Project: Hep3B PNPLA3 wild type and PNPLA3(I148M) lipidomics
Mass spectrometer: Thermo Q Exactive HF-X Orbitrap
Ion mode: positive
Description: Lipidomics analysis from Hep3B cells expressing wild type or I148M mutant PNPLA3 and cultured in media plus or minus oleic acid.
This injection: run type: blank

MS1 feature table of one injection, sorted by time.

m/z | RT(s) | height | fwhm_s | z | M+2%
552.3523 | 1503 | 1.2e5 | 4 | - | -
440.8705 | 1503 | 1.1e5 | 4 | - | -
612.8815 | 1503 | 9.9e4 | 4 | - | -
797.4984 | 1503 | 8.9e4 | 4 | - | -
299.1102 | 1503 | 8.3e4 | 6 | - | -
819.5112 | 1503 | 7.8e4 | 4 | - | -
508.6604 | 1503 | 7.6e4 | 4 | - | -
271.0328 | 1503 | 7.5e4 | 4 | - | -
257.0843 | 1504 | 1.4e5 | 5 | - | -
394.9726 | 1504 | 1.4e5 | 6 | - | -
402.9022 | 1504 | 1.3e5 | 6 | - | -
245.9838 | 1504 | 1.3e5 | 4 | - | -
581.7029 | 1504 | 1.2e5 | 4 | - | -
392.9939 | 1504 | 1.1e5 | 6 | - | -
372.8833 | 1504 | 1.1e5 | 4 | - | -
470.8896 | 1504 | 9.3e4 | 6 | - | -
277.1048 | 1504 | 8.4e4 | 7 | - | -
841.5228 | 1504 | 8.0e4 | 4 | - | -
318.9372 | 1504 | 7.7e4 | 4 | - | -
254.0312 | 1505 | 1.9e5 | 12 | - | -
319.0551 | 1505 | 1.5e5 | 9 | - | -
228.1081 | 1505 | 1.3e5 | 7 | - | -
326.9851 | 1505 | 1.2e5 | 7 | - | -
202.1290 | 1505 | 9.7e4 | 8 | - | -
234.1188 | 1505 | 9.1e4 | 5 | - | -
244.1759 | 1505 | 7.8e4 | 6 | - | -
609.3400 | 1506 | 9.7e4 | 27 | - | -
256.0867 | 1507 | 1.4e5 | 6 | - | -
319.1785 | 1507 | 1.3e5 | 6 | - | -
418.8797 | 1508 | 1.3e5 | 18 | - | -
410.9500 | 1508 | 9.0e4 | 9 | - | -
200.0959 | 1509 | 1.9e5 | 13 | - | -
300.0241 | 1509 | 1.6e5 | 11 | - | -
242.0349 | 1509 | 1.5e5 | 7 | - | -
232.0493 | 1509 | 1.0e5 | 13 | - | -
250.0949 | 1509 | 8.4e4 | 11 | - | -
555.8535 | 1509 | 8.0e4 | 6 | - | -
342.9625 | 1510 | 1.7e5 | 14 | - | -
218.1072 | 1510 | 1.2e5 | 18 | - | -
350.8923 | 1510 | 1.1e5 | 31 | - | -
550.8751 | 1510 | 9.4e4 | 5 | - | -
472.9204 | 1510 | 8.2e4 | 18 | - | -
231.0643 | 1511 | 1.7e5 | 14 | - | -
213.0183 | 1511 | 1.0e5 | 21 | - | -
255.9440 | 1512 | 1.3e5 | 16 | - | -
204.0545 | 1512 | 8.8e4 | 15 | - | -
222.0915 | 1513 | 1.0e5 | 20 | - | -
445.9595 | 1514 | 8.8e4 | 15 | - | -
314.9433 | 1516 | 9.6e4 | 19 | - | -
212.0340 | 1518 | 1.0e5 | 23 | - | -
701.6187 | 1560 | 7.8e4 | 4 | - | -
